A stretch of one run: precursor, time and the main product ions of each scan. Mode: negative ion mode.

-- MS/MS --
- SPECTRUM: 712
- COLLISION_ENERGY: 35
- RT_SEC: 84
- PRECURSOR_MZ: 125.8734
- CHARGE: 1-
m/z  intensità
125.8729  100
65.9278  7

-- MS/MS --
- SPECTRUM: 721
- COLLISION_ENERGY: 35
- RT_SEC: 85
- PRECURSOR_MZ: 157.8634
m/z  intensità
125.8727  100
157.8625  35
122.8937  20
113.0602  5
57.9754  4

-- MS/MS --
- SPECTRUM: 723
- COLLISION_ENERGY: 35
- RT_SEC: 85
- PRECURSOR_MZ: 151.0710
m/z  intensità
88.0666  100
106.0771  93
86.0509  39
151.0702  33
92.9275  10
107.0499  5
109.0403  4
133.0594  3
82.0295  3
118.8989  2

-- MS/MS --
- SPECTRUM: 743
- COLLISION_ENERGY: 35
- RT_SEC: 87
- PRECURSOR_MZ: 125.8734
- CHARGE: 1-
m/z  intensità
125.8727  100
110.1369  6

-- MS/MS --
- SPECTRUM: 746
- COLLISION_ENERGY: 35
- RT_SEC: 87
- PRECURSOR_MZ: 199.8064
m/z  intensità
162.8387  100
164.8357  95
199.8045  41
93.9089  9
109.9036  6
137.8988  4

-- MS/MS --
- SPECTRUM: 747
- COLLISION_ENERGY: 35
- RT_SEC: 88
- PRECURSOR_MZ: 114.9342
m/z  intensità
114.9336  100
97.9309  91
78.9587  3

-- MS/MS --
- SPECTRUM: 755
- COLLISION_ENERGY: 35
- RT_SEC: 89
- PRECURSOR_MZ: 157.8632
m/z  intensità
125.8728  100
157.8624  49
122.8937  27
113.0604  3

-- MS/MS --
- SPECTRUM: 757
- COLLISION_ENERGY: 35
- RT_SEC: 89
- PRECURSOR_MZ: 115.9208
m/z  intensità
99.9254  100
115.9203  55
74.0244  5
89.0142  3
98.0243  2

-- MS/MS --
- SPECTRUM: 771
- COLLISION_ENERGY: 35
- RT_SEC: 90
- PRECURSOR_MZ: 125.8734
m/z  intensità
125.8727  100
126.0193  15
126.0305  10
125.0350  7

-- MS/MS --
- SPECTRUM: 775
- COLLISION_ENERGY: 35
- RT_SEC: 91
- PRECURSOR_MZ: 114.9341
m/z  intensità
97.9308  100
114.9335  80
78.9586  3

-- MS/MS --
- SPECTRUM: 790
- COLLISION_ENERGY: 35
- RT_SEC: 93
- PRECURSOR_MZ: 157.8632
m/z  intensità
125.8727  100
157.8625  26
122.8937  23
113.0606  3

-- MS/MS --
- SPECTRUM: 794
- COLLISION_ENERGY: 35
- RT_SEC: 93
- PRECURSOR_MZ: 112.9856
m/z  intensità
68.9954  100
112.9852  3

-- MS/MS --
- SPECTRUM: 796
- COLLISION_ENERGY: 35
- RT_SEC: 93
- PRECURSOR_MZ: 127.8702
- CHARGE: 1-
m/z  intensità
127.8697  100
65.9163  21
94.1100  21
99.0453  20
83.1035  20

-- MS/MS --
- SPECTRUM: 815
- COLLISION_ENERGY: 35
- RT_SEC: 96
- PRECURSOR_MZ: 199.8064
m/z  intensità
162.8388  100
164.8358  97
199.8047  43
78.9587  29
125.0006  15
93.9089  13
109.9037  10
137.8987  6
99.9256  3
114.9512  3

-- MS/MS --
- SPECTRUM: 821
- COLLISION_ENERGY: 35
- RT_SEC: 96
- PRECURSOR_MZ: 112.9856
m/z  intensità
68.9954  100
112.9852  3

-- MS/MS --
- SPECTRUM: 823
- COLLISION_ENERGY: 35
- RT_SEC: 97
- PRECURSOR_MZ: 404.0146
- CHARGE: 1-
m/z  intensità
346.0547  100
78.9586  61
96.9691  23
404.0130  17
134.0467  17
368.0366  7
211.0003  4
150.9797  4
138.9794  2

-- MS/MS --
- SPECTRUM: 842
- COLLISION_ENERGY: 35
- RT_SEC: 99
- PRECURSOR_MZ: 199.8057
m/z  intensità
164.8358  100
162.8388  97
199.8047  50
78.9587  14
93.9089  10
109.9035  7
125.0006  6
125.8730  6
99.9256  4
137.8987  4
114.9515  3
59.0135  2
110.9101  2

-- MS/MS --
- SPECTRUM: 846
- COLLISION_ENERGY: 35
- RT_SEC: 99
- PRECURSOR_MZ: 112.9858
m/z  intensità
68.9954  100
112.9851  3

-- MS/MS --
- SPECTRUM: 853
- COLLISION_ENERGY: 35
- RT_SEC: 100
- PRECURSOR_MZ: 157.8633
m/z  intensità
125.8727  100
89.0240  77
157.8625  47
122.8937  23
90.0274  9
113.0605  2

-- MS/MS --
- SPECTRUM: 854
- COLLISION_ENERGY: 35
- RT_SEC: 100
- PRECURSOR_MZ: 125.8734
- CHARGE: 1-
m/z  intensità
125.8728  100
96.9598  6
55.9450  5
93.1192  4

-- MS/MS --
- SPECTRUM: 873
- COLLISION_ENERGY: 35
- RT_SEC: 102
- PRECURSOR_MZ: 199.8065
m/z  intensità
162.8385  100
164.8354  91
199.8043  67
109.9034  10
93.9088  9
137.8985  6
99.9254  2
125.8725  2
114.9514  2
115.9512  2

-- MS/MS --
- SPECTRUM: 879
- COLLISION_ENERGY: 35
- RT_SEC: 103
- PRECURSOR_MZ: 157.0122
m/z  intensità
89.0240  100
78.9586  4
96.9691  4
139.8915  3
113.0603  2
125.8725  2

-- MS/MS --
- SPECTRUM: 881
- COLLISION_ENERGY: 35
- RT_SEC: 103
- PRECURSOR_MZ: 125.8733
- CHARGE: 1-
m/z  intensità
125.8728  100
52.9330  4
84.0651  4

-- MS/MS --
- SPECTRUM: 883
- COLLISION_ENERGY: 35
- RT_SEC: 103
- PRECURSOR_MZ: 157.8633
m/z  intensità
125.8727  100
89.0240  53
157.8625  35
122.8937  27
90.0274  8
55.8973  2

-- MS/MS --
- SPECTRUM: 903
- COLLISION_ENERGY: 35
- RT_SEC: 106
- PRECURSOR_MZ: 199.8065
m/z  intensità
162.8388  100
164.8357  91
199.8045  62
93.9090  10
109.9036  8
137.8987  6
114.9512  3

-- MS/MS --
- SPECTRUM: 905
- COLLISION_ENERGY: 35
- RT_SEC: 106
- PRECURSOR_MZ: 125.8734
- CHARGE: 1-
m/z  intensità
125.8729  100
50.9039  7

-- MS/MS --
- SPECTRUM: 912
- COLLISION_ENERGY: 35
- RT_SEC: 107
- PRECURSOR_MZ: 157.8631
m/z  intensità
125.8727  100
157.8624  31
122.8936  25
89.0240  25
90.0275  3
141.0426  3
58.0294  2
127.1349  2
144.9492  2
130.8742  2
106.9478  2
108.0118  2

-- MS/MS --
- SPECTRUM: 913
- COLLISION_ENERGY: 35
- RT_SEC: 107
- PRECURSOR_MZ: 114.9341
m/z  intensità
97.9309  100
114.9336  97
59.0135  3
71.0500  3
68.9953  2

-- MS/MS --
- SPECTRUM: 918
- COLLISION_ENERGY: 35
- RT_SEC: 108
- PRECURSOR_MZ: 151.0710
m/z  intensità
88.0666  100
106.0771  96
86.0509  34
151.0702  31
88.9875  5
107.0498  5
109.0402  4
117.9491  3
57.0135  3
51.0397  2

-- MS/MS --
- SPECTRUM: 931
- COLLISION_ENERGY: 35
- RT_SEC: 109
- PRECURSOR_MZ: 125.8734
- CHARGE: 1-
m/z  intensità
125.8727  100
98.0064  8
51.9312  7
76.0701  7
63.0681  6

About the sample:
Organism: Homo sapiens
MS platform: Thermo Orbitrap Fusion Lumos Tribrid
Material: pre-infusion CD19 CAR-T cells
Clinical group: leukemia
Method: reversed-phase negative mode
This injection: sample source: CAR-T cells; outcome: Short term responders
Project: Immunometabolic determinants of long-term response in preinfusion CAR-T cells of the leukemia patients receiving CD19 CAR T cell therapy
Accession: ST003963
